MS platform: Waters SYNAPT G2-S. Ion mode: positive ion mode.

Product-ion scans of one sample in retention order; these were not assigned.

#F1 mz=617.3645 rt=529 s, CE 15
mz: 121.0118 121.0673 185.1913 220.1008 235.7675 246.1057 265.1920 286.7279 372.1107 418.3323 441.2299 534.0839 536.0002 547.1826 558.0779 581.2709 598.3581 617.3661
Abundance: 1 1 1 1 2 1 2 1 2 1 1 1 1 1 2 1 1 100

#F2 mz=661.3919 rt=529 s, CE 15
mz: 184.8897 197.0908 320.8638 342.8423 413.8268 440.7107 485.6796 550.1111 564.7112 574.2280 583.7377 610.3245 612.5517 631.9330 639.0402 639.3652 640.8914 661.3922
Abundance: 4 4 5 6 4 5 5 7 4 3 4 4 3 3 4 4 4 100

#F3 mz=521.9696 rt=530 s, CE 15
mz: 184.8892 223.0581 242.8455 242.8541 252.9783 271.1557 325.1635 348.7840 365.2205 370.2077 380.2058 383.1821 462.1962 478.2235 480.7791 488.9759 504.7747 521.9757
Abundance: 91 53 61 70 45 62 45 100 55 45 51 45 69 73 73 64 65 91

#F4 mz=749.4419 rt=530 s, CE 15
mz: 360.8140 370.8082 399.1530 401.1493 427.1535 464.5578 470.3556 476.7221 482.3907 525.7505 548.1458 616.9745 686.9191 689.1824 700.8627 702.2752 716.8969 749.4378
Abundance: 6 7 6 8 10 7 7 8 9 9 8 16 8 10 7 7 13 100

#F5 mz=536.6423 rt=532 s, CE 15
mz: 140.0655 148.0843 178.1658 200.8654 248.9919 256.9077 281.0467 281.0525 282.0549 300.0641 326.9790 327.9716 365.8281 424.9070 471.1810 508.2992 510.4757 536.6398
Abundance: 27 35 52 25 36 39 54 100 80 37 28 33 58 35 29 26 26 69

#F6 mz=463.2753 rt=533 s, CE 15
mz: 175.1699 177.8833 184.8877 193.9779 202.0121 206.9942 217.1686 222.8711 225.1619 228.2103 230.2928 262.8836 312.2883 370.3334 387.8785 392.2537 423.8430 463.2736
Abundance: 5 7 6 10 8 7 6 6 7 6 7 6 8 6 6 7 8 100

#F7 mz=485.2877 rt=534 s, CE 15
mz: 142.9399 178.1104 196.9819 226.9511 246.8751 272.0710 300.8094 340.0262 349.0972 357.7083 372.9908 375.1941 376.2442 385.8572 390.2781 415.3512 444.4194 485.2912
Abundance: 7 9 6 7 7 6 7 7 8 6 10 7 6 7 7 7 10 100

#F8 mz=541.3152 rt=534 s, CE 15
mz: 184.0741 184.8892 202.8590 243.1207 248.9932 270.9728 283.2633 284.0513 294.1437 297.2762 329.0046 351.0967 367.1905 401.1511 471.2522 488.1127 518.4221 541.3155
Abundance: 12 18 11 10 14 13 13 14 16 14 13 13 14 11 12 15 15 100

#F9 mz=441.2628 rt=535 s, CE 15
mz: 184.8896 198.8602 216.8996 224.0253 224.0320 240.9208 243.1206 303.1971 315.1771 324.2095 328.0598 372.2154 401.2649 410.7771 413.7621 419.2318 433.4795 441.2581
Abundance: 13 9 9 7 9 9 6 7 7 6 7 6 7 8 11 10 9 100

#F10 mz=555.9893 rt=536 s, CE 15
mz: 112.0474 140.9878 158.9679 182.8950 200.0767 216.9239 226.9489 234.8499 284.8790 317.3635 337.8879 352.8174 392.8729 490.0437 504.6532 520.8945 552.3098 555.9960
Abundance: 28 25 42 25 36 42 27 25 56 36 22 27 37 39 29 29 28 100

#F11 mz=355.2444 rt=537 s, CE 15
mz: 101.0756 106.9228 126.8434 129.0970 139.8552 180.1579 208.0790 217.8693 254.7649 270.9165 271.7363 286.7541 296.1920 306.1854 312.1200 337.8760 338.8696 355.2447
Abundance: 6 7 6 5 5 5 5 7 8 6 8 5 6 6 5 5 5 100

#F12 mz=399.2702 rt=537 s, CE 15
mz: 127.0875 177.9235 183.0358 184.9804 244.8856 261.0219 273.1689 281.2610 283.2599 284.7111 335.3658 346.7678 346.8689 355.1053 388.2514 396.2723 397.0471 399.2710
Abundance: 3 3 6 3 3 3 5 3 4 3 5 4 3 5 4 4 3 100

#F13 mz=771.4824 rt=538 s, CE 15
mz: 185.0802 226.9506 232.2028 322.9830 327.9005 362.9261 384.8697 413.2918 468.9700 586.8547 594.3394 610.7827 645.5544 656.4988 657.5764 710.8939 771.4761 771.4935
Abundance: 4 11 4 5 5 4 4 7 4 5 5 6 7 6 7 4 100 54

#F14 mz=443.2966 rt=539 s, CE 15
mz: 108.9686 129.0696 184.8885 199.1351 201.1164 222.9068 240.9186 246.8884 249.0932 307.8414 309.3358 362.9791 371.2488 385.1826 400.9879 408.2334 427.7614 443.2997
Abundance: 33 32 48 24 21 49 38 24 27 21 28 24 100 33 42 29 23 29

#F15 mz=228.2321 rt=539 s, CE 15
mz: 107.0582 122.0744 127.0539 130.1259 132.0648 132.0829 148.1103 189.1140 202.1360 228.2318
Abundance: 17 15 25 41 48 46 21 23 15 100

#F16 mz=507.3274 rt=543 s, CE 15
mz: 171.0633 171.0786 184.8877 184.8934 217.1535 259.1189 299.3502 334.8183 348.8627 352.1031 360.8015 366.1764 397.1979 422.2213 463.2630 470.7394 505.3339 507.3264
Abundance: 2 1 2 2 2 2 2 1 2 2 2 1 1 1 1 2 2 100

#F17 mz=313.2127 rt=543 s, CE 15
mz: 164.1074 184.1226 184.8880 185.8878 249.9871 273.1911 275.1544 313.2151
Abundance: 25 25 18 28 19 17 17 100

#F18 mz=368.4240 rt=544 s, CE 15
mz: 137.8220 145.1019 222.9111 223.1553 224.9026 238.0995 249.0102 256.9651 270.1903 282.8733 283.8777 284.8801 298.1595 325.0951 328.8265 331.2226 336.2556 368.4248
Abundance: 4 8 7 9 9 7 6 14 5 4 7 5 10 6 5 14 8 100

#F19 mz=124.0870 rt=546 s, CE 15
mz: 124.0839
Abundance: 100

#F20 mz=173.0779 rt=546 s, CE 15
mz: 121.0894 129.0649 129.0692 132.0587 145.0677 148.0997 159.0662
Abundance: 100 53 43 41 40 31 67

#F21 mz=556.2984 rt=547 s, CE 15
mz: 158.9646 182.9583 204.1067 205.9762 222.9067 240.9190 277.9214 281.9587 297.0929 308.9056 320.7183 320.9076 345.1130 366.3881 403.3188 427.7181 446.8325 481.1805
Abundance: 100 30 42 27 65 32 34 27 32 41 33 48 42 48 62 32 30 37

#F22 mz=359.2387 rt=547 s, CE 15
mz: 201.1380 224.0252 225.0988 234.8480 258.1702 276.8300 276.8918 287.3470 299.1202 301.0669 301.8888 302.2006 313.9274 326.8395 359.2385
Abundance: 4 3 3 4 5 3 11 2 2 5 3 3 4 4 100

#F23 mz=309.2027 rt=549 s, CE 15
mz: 107.9987 119.9021 124.0860 125.0797 135.0981 140.9981 144.1091 155.1615 167.1085 184.8890 185.1068 189.2341 221.0882 228.7604 241.2583 280.7748 288.3436 301.2298
Abundance: 42 54 45 45 43 46 47 43 52 100 56 68 45 49 43 60 56 55

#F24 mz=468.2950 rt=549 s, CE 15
mz: 128.9538 154.9519 185.8848 293.7687 302.9000 312.3517 328.9282 335.1895 339.1625 341.7878 372.2671 374.9607 382.3138 397.6564 415.1246 415.7287 427.1852 460.4223
Abundance: 46 31 42 42 58 38 58 35 31 38 58 100 38 39 41 54 31 65

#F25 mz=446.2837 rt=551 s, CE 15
mz: 107.0875 157.1043 158.9633 164.9227 184.8881 222.9050 246.0670 255.1733 263.9807 284.8724 297.1650 321.2285 345.8513 346.6579 366.8098 381.8766 407.2785 446.2805
Abundance: 33 30 44 33 100 63 43 40 30 46 38 49 41 75 40 59 48 44

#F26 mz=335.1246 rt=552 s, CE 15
mz: 167.0729 167.1424 179.1425 200.0408 214.0744 224.0384 231.1024 244.8892 274.1465 294.1511 318.1222 335.1232
Abundance: 31 37 21 49 23 27 21 27 21 40 36 100

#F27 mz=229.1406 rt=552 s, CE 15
mz: 102.0471 105.0707 125.1482 134.0605 147.0912 151.0391 158.1020 171.0788 173.1086 174.1270 186.1114 190.1131 191.0696 201.1080 225.2582
Abundance: 84 47 44 78 66 44 81 59 62 53 100 50 69 69 47

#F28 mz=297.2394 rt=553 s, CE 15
mz: 114.1341 120.0820 137.8824 140.9014 144.1348 165.8758 182.1288 213.1114 217.8919 218.0031 239.1092 239.1261 252.7352 267.9347 270.0332 282.8714 293.1937 297.2370
Abundance: 42 66 37 51 56 54 100 41 61 47 47 38 52 49 36 39 36 89

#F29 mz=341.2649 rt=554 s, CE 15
mz: 115.0749 129.0697 131.0928 140.9580 157.0548 164.9840 183.8405 188.1445 205.1755 226.9619 260.2393 267.7867 282.1595 301.0697 301.1415 315.1666 319.7101 341.2659
Abundance: 7 12 4 4 11 5 3 4 5 4 5 3 6 4 6 3 8 100

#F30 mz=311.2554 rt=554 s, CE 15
mz: 135.0785 148.1102 156.0623 185.8894 207.0312 220.7428 225.0787 226.0710 230.8989 254.1407 265.0172 267.1598 280.1771 290.1527
Abundance: 41 39 63 33 33 47 43 45 37 37 37 100 61 73
